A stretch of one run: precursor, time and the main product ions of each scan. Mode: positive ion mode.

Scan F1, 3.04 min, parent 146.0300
77.0366,805 77.0426,1230 79.0547,1434 91.0543,1653
101.0392,2834 101.0459,671 106.0664,1708 117.0589,971
128.0500,9999 132.0725,1134

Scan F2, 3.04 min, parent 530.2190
156.0769,1288 175.0427,1538 207.0659,9999 207.0750,2265
341.1058,3213 512.2252,2771 512.2426,8827 513.2270,1352
513.2451,2666 530.2144,2484

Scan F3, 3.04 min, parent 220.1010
77.0435,1605 95.0593,1959 138.0572,9999 138.0664,1760
139.0596,1581 145.0262,2012 146.0966,2968 158.1184,1605
160.1140,2707 204.0616,1772

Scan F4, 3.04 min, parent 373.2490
84.0797,4692 86.0989,9999 102.0577,2873 110.0743,2298
114.1053,4023 129.1039,9149 130.0910,2522 181.1322,3288
270.1877,3686 292.0739,2427

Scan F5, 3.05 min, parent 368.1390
70.0654,3845 98.0731,2946 116.0765,2459 147.0512,2178
175.0359,4248 175.0458,5639 175.1271,2358 207.0674,9999
309.0926,2639 309.1061,2895

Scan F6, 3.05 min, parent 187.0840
104.0503,2057 115.0548,9999 116.0469,3322 118.0626,3549
121.0872,3296 140.0456,2705 142.0636,2724 142.0732,2812
159.0968,6479 170.0593,3916

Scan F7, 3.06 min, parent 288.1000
146.0577,1504 156.0826,1139 167.0762,1628 170.0958,9999
180.0830,2998 182.0957,1286 186.0932,1180 198.0939,1559
208.0775,1446 225.0990,1194

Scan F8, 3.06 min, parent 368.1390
70.0652,1960 98.0731,1409 119.0536,2490 147.0453,1444
175.0407,9232 204.0551,1118 207.0649,9999 207.0734,3134
309.0989,6049 322.2155,1546

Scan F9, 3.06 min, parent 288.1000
146.0619,1192 170.0977,9999 171.0956,1092 180.0832,3034
180.0912,882 182.0983,1112 198.0934,1723 208.0778,1238
210.0950,1185 225.1059,2580

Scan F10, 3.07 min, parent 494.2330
144.1033,7746 173.0919,3820 195.1051,5548 269.1640,6615
333.1382,4451 348.2153,5092 408.1227,5839 434.2103,9999
477.2417,5738 494.2367,5961

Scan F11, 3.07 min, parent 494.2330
129.1025,3496 144.1003,3942 156.0791,9877 187.0631,3213
232.1172,5566 315.1692,3213 333.1535,3862 434.2016,9193
477.2328,9999 494.2354,4931

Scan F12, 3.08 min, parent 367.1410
116.0175,1937 125.0757,1133 144.0164,978 155.0386,853
162.0247,1114 203.0494,9999 207.0625,1187 264.1362,994
321.1240,1960 363.2318,932

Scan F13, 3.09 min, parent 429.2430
86.0960,1804 168.0761,1666 175.1185,1659 183.1525,9999
197.1297,1944 203.0986,3193 211.1436,3816 211.1517,1826
229.0987,1701 330.2027,2442

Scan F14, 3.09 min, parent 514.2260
197.1286,1236 226.1511,984 263.0350,1006 274.1021,1123
311.1261,952 314.1933,1448 324.1297,1247 496.2470,9999
497.2163,1153 497.2443,5053

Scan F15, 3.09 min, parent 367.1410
98.0707,2191 116.0156,3877 148.1289,2245 157.0314,1830
157.0424,1859 203.0457,9999 203.0577,5371 309.0898,1995
321.1308,3468 322.1184,1664

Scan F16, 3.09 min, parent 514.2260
120.0837,998 229.1551,1136 264.0813,1059 272.0995,1044
382.1687,983 423.1231,1597 496.2406,9999 496.2641,1474
497.2483,2324 514.2313,1268

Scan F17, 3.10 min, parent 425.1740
114.0542,2695 114.1050,1772 205.0508,2098 249.0738,2453
290.1785,2472 295.0854,2600 321.1664,1618 335.1681,2317
336.1785,9999 337.1876,4711

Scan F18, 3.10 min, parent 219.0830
145.0612,1660 146.0609,4445 148.0786,2179 160.0671,2622
173.0720,2483 174.0800,2373 175.1289,1865 187.0863,9999
204.0881,1523 204.0974,1907

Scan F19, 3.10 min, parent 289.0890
118.0691,697 144.0853,818 146.0577,866 146.0651,661
168.0815,895 170.0977,9999 180.0803,2147 181.0865,623
210.0967,576 216.1013,1265

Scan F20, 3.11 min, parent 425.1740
114.0542,9999 128.0711,3974 174.0815,4104 205.0547,4399
207.0695,4021 249.0743,6430 290.1690,3591 295.0821,5707
336.1774,7045 337.1887,9335

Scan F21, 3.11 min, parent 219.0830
115.0573,2047 117.0565,2510 133.0542,2108 145.0502,2368
146.0712,1747 160.0597,3401 173.0787,1477 187.0862,9999
189.1075,1586 204.0915,2248

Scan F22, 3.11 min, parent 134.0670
77.0376,5527 77.0425,7006 79.0580,3869 79.0633,2556
80.0501,2223 91.0548,6186 106.0602,4118 106.0653,9999
132.0814,3437 132.0933,2466

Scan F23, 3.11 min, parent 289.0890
146.0613,1316 168.0813,2954 170.0973,9999 171.1005,1766
180.0828,4267 182.0978,1634 208.0758,1554 210.0839,954
210.0929,2492 216.1040,3237

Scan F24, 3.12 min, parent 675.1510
174.0540,889 192.0645,613 211.0186,895 235.0247,632
546.1218,9999 547.1202,1598 600.1251,2597 600.1505,1406
601.1367,955 675.1509,841

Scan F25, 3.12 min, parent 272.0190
168.0593,629 168.0788,543 169.0780,626 180.0809,465
182.0744,592 182.1008,552 200.0310,532 226.0438,9999
227.0429,1108 244.0568,1221

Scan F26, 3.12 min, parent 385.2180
70.0648,5473 116.0739,5703 169.1353,5561 173.0944,9999
183.1543,7607 185.1673,5756 205.0130,8432 224.0769,7900
234.9684,3935 262.9622,5576

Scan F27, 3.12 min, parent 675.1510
146.0583,489 174.0568,936 546.1211,9999 547.1132,497
547.1276,1266 600.1339,2893 601.1342,939 626.7332,423
631.3291,652 653.6786,471

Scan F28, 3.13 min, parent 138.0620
77.0399,725 79.0540,911 106.0644,1131 120.0810,3449
120.0903,437 121.0887,9999 122.0922,598

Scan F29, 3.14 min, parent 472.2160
143.1187,3337 162.0422,2425 166.1236,6611 227.0724,2175
228.1339,7787 229.1548,9999 240.1358,2951 299.1725,7450
309.1417,5073 382.1554,2651

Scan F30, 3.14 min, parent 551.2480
114.1039,3877 157.1102,3454 270.1357,2983 318.1385,3237
318.1514,3473 354.1903,9205 492.2240,3167 503.2534,3242
533.2697,9999 534.2724,4250

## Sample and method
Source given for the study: cover crops
Preparation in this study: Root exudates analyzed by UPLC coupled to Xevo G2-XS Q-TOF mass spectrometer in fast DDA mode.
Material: root exudate
Data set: CoverCrop RootExudates LCMS/MS DDA
MassIVE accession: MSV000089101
